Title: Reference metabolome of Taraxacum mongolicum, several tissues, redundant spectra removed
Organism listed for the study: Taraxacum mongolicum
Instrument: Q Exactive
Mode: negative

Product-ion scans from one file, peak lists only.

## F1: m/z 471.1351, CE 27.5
{"mz_values": [59.012,71.012,72.992,73.028,78.958,85.028,87.008,96.959,96.968,101.023,113.023,131.034,173.045,201.040,259.023,317.086,321.084,335.060,339.094,384.471,411.114,471.135],
 "intensity_values": [1240,7729,820,770,1320,3821,1260,900,910,870,5850,600,780,1180,550,970,600,560,720,510,1510,10000]}

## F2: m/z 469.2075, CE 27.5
{"mz_values": [59.012,71.012,73.028,83.013,83.049,85.028,89.023,96.959,101.023,113.023,119.034,131.034,161.044,203.143,247.134,427.197,469.207],
 "intensity_values": [7959,3940,4819,1250,1910,580,960,250,3430,960,370,240,500,410,250,280,10000]}

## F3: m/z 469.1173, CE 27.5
{"mz_values": [58.995,59.012,70.011,70.015,71.012,73.028,79.956,87.007,96.959,101.023,102.985,112.987,120.995,133.028,161.024,163.006,179.035,383.051],
 "intensity_values": [1360,1310,610,740,560,400,380,510,3840,340,10000,830,560,500,510,750,360,660]}

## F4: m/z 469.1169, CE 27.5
{"mz_values": [59.013,71.013,73.028,85.028,87.008,89.023,93.033,96.959,101.023,102.985,107.049,113.023,129.018,137.023,141.037,175.039,255.030,283.025,295.101,409.183,423.221,433.094],
 "intensity_values": [10000,2450,1340,1591,3000,1040,2410,5688,1260,930,1890,1080,890,1479,1740,1070,1040,1160,2859,930,1140,1290]}

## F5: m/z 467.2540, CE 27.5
{"mz_values": [59.012,78.958,152.995,183.138,195.138,213.149,214.153,409.295,467.254],
 "intensity_values": [230,530,190,950,1429,4880,250,1100,10000]}

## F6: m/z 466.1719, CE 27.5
{"mz_values": [59.013,83.049,89.023,93.034,96.959,101.023,111.044,119.034,163.076,173.133,175.076,217.123,218.126,261.113,262.116,286.108,303.125,304.119],
 "intensity_values": [1350,390,420,340,360,390,1910,380,610,1310,560,6489,480,10000,790,320,530,650]}

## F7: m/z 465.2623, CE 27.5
{"mz_values": [59.012,78.958,110.984,167.011,183.138,184.142,185.021,279.233,297.243,298.247,465.262],
 "intensity_values": [590,830,500,390,4919,340,590,710,10000,950,2010]}

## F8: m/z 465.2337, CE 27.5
{"mz_values": [59.012,71.012,89.023,96.959,101.023,113.023,119.034,179.055,192.012,248.038,292.028],
 "intensity_values": [10000,700,1300,890,560,400,500,420,730,1560,1220]}

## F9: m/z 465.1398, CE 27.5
{"mz_values": [59.012,106.041,107.049,119.049,123.044,133.028,147.044,151.039,161.060,165.055,175.039,176.042,193.050,205.050,223.061,235.061,253.071],
 "intensity_values": [970,1090,1320,430,440,3069,650,2791,500,3250,10000,530,5020,1090,1620,320,1970]}

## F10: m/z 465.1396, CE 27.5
{"mz_values": [59.013,106.041,107.049,108.020,119.048,123.044,131.049,133.028,147.044,151.039,161.059,165.055,175.039,176.042,193.050,205.050,223.060,235.060,253.071],
 "intensity_values": [410,910,1350,430,370,320,320,3320,630,2720,550,3711,10000,480,5308,1050,1281,340,1620]}

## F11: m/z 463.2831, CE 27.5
{"mz_values": [78.958,199.037,281.249,282.252,295.264,463.284],
 "intensity_values": [720,340,10000,900,480,620]}

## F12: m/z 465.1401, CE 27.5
{"mz_values": [59.012,106.041,107.049,108.021,119.049,121.029,123.044,133.029,147.044,151.039,161.060,165.055,175.039,176.043,193.050,205.050,223.061,235.061,253.072],
 "intensity_values": [480,1140,1450,410,430,310,410,3130,670,2759,570,3530,10000,500,4951,970,1630,400,1740]}

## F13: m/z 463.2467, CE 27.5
{"mz_values": [59.012,78.958,110.984,185.021,195.138,217.002,277.217,295.228,296.231,463.246],
 "intensity_values": [340,730,640,580,1570,310,1530,10000,790,1740]}

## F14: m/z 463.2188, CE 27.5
{"mz_values": [59.013,71.013,83.049,89.023,96.959,101.023,163.112,209.118,210.121,227.129,253.093,301.035],
 "intensity_values": [1000,560,460,320,1400,520,410,10000,590,1620,1220,1160]}

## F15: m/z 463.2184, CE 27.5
{"mz_values": [59.012,71.012,73.028,83.013,85.028,89.023,93.034,96.959,99.008,101.023,113.023,119.034,123.044,125.060,159.029,161.045,191.056,205.123,259.013,337.095,403.197,404.200],
 "intensity_values": [6509,4529,1910,490,2230,1250,460,5840,570,3491,1630,1020,570,520,580,2720,1180,510,660,470,10000,1010]}

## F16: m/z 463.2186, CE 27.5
{"mz_values": [59.012,71.013,83.049,89.023,96.959,101.023,163.112,209.118,210.121,227.128,253.093],
 "intensity_values": [920,450,420,510,350,470,340,10000,610,1770,1420]}

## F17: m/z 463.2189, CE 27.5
{"mz_values": [59.013,71.013,72.992,73.028,75.007,85.028,89.023,96.959,101.023,113.023,119.034,161.045,179.055,209.117,227.129,403.198,463.218],
 "intensity_values": [10000,2050,460,640,520,600,1810,980,1420,970,950,560,880,2020,420,1030,2520]}

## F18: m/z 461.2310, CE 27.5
{"mz_values": [59.012,78.958,96.959,110.984,113.096,121.101,167.011,171.102,185.021,275.201,293.212,294.215,461.231],
 "intensity_values": [510,1140,660,860,930,690,500,1810,940,2440,10000,1000,1670]}

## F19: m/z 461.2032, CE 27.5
{"mz_values": [59.013,71.013,75.007,89.023,96.959,101.023,113.023,119.034,179.056,401.182],
 "intensity_values": [10000,1300,330,2170,1820,820,520,810,550,530]}

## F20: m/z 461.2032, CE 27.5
{"mz_values": [59.013,75.007,96.959],
 "intensity_values": [10000,720,360]}

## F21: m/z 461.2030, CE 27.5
{"mz_values": [59.012,71.012,89.023,96.959,97.028,101.023,109.065,113.023,135.081,161.044,163.112,181.123,207.102,208.105,225.113,235.170,253.092,275.201,293.211,461.202],
 "intensity_values": [1810,730,530,550,630,620,2871,350,370,310,1949,670,10000,480,6069,450,1930,780,1070,5439]}

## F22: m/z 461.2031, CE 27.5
{"mz_values": [59.013,71.012,73.028,87.007,89.023,101.023,119.049,127.075,145.028,153.128,179.107,197.118,213.149,342.146,419.231],
 "intensity_values": [10000,990,750,350,580,830,4070,360,1000,1100,350,2190,360,1910,310]}

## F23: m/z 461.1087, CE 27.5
{"mz_values": [59.012,96.959,135.044,179.034,180.037],
 "intensity_values": [310,1220,7979,10000,490]}

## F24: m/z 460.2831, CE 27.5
{"mz_values": [124.016,198.053,279.233,280.236,460.283],
 "intensity_values": [590,320,10000,890,460]}

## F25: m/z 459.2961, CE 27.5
{"mz_values": [59.012,71.013,87.008,89.023,119.034,179.055,279.233,280.235],
 "intensity_values": [930,810,340,680,410,870,10000,710]}

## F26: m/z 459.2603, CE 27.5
{"mz_values": [59.013,71.013,73.028,85.028,89.023,101.023,102.985,113.023,399.239,417.250],
 "intensity_values": [10000,950,310,360,460,690,350,400,360,510]}

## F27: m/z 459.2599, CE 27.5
{"mz_values": [59.012,71.012,73.028,85.028,89.023,96.959,101.023,121.029,161.045,399.238,401.089],
 "intensity_values": [10000,940,400,520,340,360,670,520,680,2380,370]}

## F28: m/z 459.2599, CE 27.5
{"mz_values": [59.012,71.013,73.028,85.028,89.023,101.023,113.023,161.045,399.238,417.249],
 "intensity_values": [10000,1290,460,510,480,910,650,380,1000,850]}

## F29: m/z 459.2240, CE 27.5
{"mz_values": [59.013,69.033,71.013,73.028,85.028,87.008,89.023,96.959,101.023,113.023,133.028,135.044,161.045,177.019,217.122,261.114,459.227],
 "intensity_values": [10000,320,1520,860,560,450,870,1210,890,680,590,320,340,370,420,500,1429]}

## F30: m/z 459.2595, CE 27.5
{"mz_values": [59.012,71.012,85.028,113.023,399.238],
 "intensity_values": [10000,710,360,650,570]}

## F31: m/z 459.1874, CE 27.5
{"mz_values": [59.013,71.013,399.165],
 "intensity_values": [10000,440,350]}

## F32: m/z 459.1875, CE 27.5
{"mz_values": [59.012,71.013,73.028,83.013,85.028,89.023,96.959,101.023,113.023,399.238,415.197],
 "intensity_values": [10000,1650,720,390,590,680,900,1140,1040,380,1760]}

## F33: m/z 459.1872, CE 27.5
{"mz_values": [59.012,96.959],
 "intensity_values": [10000,510]}

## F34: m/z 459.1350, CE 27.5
{"mz_values": [59.012,71.013,73.028,85.028,89.023,99.007,113.023,116.927,117.018,118.050,341.110,459.135],
 "intensity_values": [480,480,4290,410,310,490,350,600,10000,340,350,880]}

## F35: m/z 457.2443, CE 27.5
{"mz_values": [59.012,71.012,73.028,85.028,89.023,96.959,101.023,113.023,119.034,253.180,397.225],
 "intensity_values": [10000,1420,370,490,880,720,710,1090,320,420,350]}

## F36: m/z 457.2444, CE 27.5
{"mz_values": [59.013,71.013,73.028,85.028,89.023,101.023,113.023,119.034,161.045,397.223,415.234],
 "intensity_values": [10000,1600,490,780,720,920,1510,320,360,1080,870]}

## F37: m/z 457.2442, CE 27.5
{"mz_values": [59.012,71.012,73.028,83.013,85.028,96.959,101.023,113.023,161.045,397.223,415.234],
 "intensity_values": [10000,1700,660,310,990,1260,1200,620,490,510,1770]}

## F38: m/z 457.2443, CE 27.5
{"mz_values": [59.012,71.012,73.028,85.028,89.023,96.959,101.023,113.023,119.034,253.180,397.225],
 "intensity_values": [10000,1420,370,490,880,720,710,1090,320,420,350]}

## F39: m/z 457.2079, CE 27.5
{"mz_values": [59.012,71.013,73.028,83.013,85.028,89.023,96.959,101.023,113.023,119.034,161.045,161.133,397.225,457.209],
 "intensity_values": [10000,2620,2061,670,530,960,660,2070,1520,390,650,430,460,400]}

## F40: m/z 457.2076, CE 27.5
{"mz_values": [59.012,71.012,73.028,74.990,83.012,85.028,87.007,89.023,96.959,99.008,101.023,102.984,113.023,135.044,149.008,161.044,217.002,397.225,415.235],
 "intensity_values": [10000,1970,810,360,310,500,500,570,1140,430,1620,560,770,370,530,420,460,620,590]}

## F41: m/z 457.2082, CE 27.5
{"mz_values": [59.013,71.013,72.992,73.028,83.013,85.028,87.008,89.023,96.959,101.023,113.023,149.008,161.045,191.143,217.123,235.133,261.113,397.224,415.238,457.206],
 "intensity_values": [10000,2959,310,3259,870,560,420,720,560,2600,1230,460,600,630,350,650,500,1100,660,3081]}

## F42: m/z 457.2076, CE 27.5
{"mz_values": [59.013,71.013,73.028,85.028,89.023,96.959,101.023,113.023,149.008,161.045,203.056,207.138,415.233,457.209],
 "intensity_values": [10000,1440,540,390,490,490,840,490,400,380,360,820,320,710]}

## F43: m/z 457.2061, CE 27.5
{"mz_values": [59.012,71.012,73.028,80.916,85.028,89.023,96.959,101.023,113.023,119.034,161.045,195.138,223.132,235.132,267.122,277.142,375.202,397.181,397.224,415.236],
 "intensity_values": [10000,2300,760,490,740,1270,500,1570,1400,370,550,1100,550,460,350,2040,1760,3130,440,580]}

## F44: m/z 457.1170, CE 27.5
{"mz_values": [59.012,79.956,95.951,96.959,110.975,149.008,259.028,260.036,457.117],
 "intensity_values": [520,770,780,10000,340,320,420,1570,5679]}

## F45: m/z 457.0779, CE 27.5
{"mz_values": [59.013,71.012,73.028,87.008,96.959,101.023,109.028,112.987,119.049,135.044,145.029,147.045,149.008,161.024,163.039,175.039,179.034,203.034,219.029,277.035,293.030,295.046],
 "intensity_values": [3530,1260,1010,1410,3059,1429,650,2549,4541,5840,1160,620,1070,1390,10000,730,4089,1660,2440,1580,1620,2460]}

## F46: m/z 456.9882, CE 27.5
{"mz_values": [96.959,171.081,337.039,456.989],
 "intensity_values": [10000,470,1840,360]}

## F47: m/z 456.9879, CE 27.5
{"mz_values": [80.964,96.959,171.081,257.082,337.039,456.988],
 "intensity_values": [350,10000,420,330,2000,440]}

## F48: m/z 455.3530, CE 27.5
{"mz_values": [69.590,455.353],
 "intensity_values": [200,10000]}

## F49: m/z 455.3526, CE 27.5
{"mz_values": [407.332,455.353],
 "intensity_values": [170,10000]}

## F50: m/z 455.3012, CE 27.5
{"mz_values": [59.012,78.958,81.033,143.070,153.128,163.113,165.091,165.127,181.123,199.133,200.203,209.118,213.148,215.128,227.202,363.253,381.264],
 "intensity_values": [1780,1910,700,830,930,820,710,1630,10000,3621,570,5371,1040,850,1490,1680,3081]}

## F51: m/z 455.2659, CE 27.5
{"mz_values": [63.961,68.997,81.033,91.054,95.013,95.049,107.049,109.028,119.049,121.065,122.036,135.044,137.060,147.044,179.016,180.024,182.057,212.014,293.158,294.165,326.155,327.158],
 "intensity_values": [1160,620,860,550,1450,720,1801,800,1620,1000,600,10000,2991,1550,530,750,1080,1450,900,3611,9282,820]}

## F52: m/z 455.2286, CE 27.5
{"mz_values": [59.012,313.133],
 "intensity_values": [10000,810]}

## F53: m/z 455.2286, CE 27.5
{"mz_values": [59.012],
 "intensity_values": [10000]}

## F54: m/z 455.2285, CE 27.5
{"mz_values": [57.033,59.012,71.012,72.992,73.028,83.012,85.028,87.007,89.023,95.012,96.959,99.007,101.023,113.023,161.044,235.170,251.165,395.207,413.218,414.221,419.110,455.228],
 "intensity_values": [260,5952,2830,220,1080,460,1530,260,520,250,460,360,1620,990,320,1830,550,920,2159,280,260,10000]}

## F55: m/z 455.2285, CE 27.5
{"mz_values": [57.033,59.012,71.012,72.992,73.028,83.012,85.028,87.007,89.023,95.012,96.959,99.007,101.023,113.023,161.044,235.170,251.165,395.207,413.218,414.221,419.110,455.228],
 "intensity_values": [260,5952,2830,220,1080,460,1530,260,520,250,460,360,1620,990,320,1830,550,920,2159,280,260,10000]}

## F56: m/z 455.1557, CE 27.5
{"mz_values": [59.013,71.013,85.028,87.008,89.023,101.023,113.023,119.034,159.081,172.052,179.056,187.076,205.087,213.091,265.056,455.156],
 "intensity_values": [1550,1160,340,10000,1429,600,540,590,400,720,460,4600,810,480,480,1450]}

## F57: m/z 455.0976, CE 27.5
{"mz_values": [78.958,96.968,199.001,212.082,213.017,241.073,255.088,455.097],
 "intensity_values": [9209,10000,1460,450,1070,480,500,2490]}

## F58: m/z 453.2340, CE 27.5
{"mz_values": [55.018,57.033,59.012,71.012,72.992,73.028,83.013,85.028,87.008,89.023,95.013,96.959,99.007,101.023,113.023,119.034,125.023,143.034,159.029,161.045,291.181,453.234],
 "intensity_values": [840,670,5229,10000,540,3220,1801,4470,660,2111,680,3359,1560,9810,4160,870,490,540,870,3979,5718,5801]}

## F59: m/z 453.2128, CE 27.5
{"mz_values": [55.018,59.012,71.012,72.992,73.028,83.012,85.028,87.008,89.023,95.013,96.959,97.065,99.007,101.023,113.023,187.148,231.138,249.149,393.191,411.202,412.205,453.212],
 "intensity_values": [220,5859,2140,240,1260,520,870,190,730,180,310,250,220,1740,740,230,2360,760,840,5000,640,10000]}

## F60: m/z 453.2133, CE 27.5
{"mz_values": [59.013,69.033,71.013,73.028,78.958,83.013,83.049,85.028,89.023,96.959,101.023,113.023,119.034,161.045,185.008,231.139,232.142,249.149,357.089,393.192,411.203,453.213],
 "intensity_values": [9170,1420,4729,5029,2159,1420,750,1000,1670,1090,4380,1300,530,610,890,7080,580,1290,860,1870,1899,10000]}

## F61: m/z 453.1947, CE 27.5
{"mz_values": [99.925,115.920,116.920,116.928,172.954],
 "intensity_values": [520,10000,390,600,530]}

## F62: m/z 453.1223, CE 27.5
{"mz_values": [59.012,71.013,72.992,73.028,83.013,85.028,89.023,95.013,96.959,99.044,101.023,102.985,113.023,113.060,120.995,141.055,161.132,187.112,205.123,249.149,393.190,411.202],
 "intensity_values": [10000,3879,790,1350,770,1210,1120,650,2260,1240,2469,6548,1750,1010,630,650,920,870,780,2111,1860,2350]}

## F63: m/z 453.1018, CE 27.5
{"mz_values": [78.958,96.959,110.984],
 "intensity_values": [10000,550,9580]}
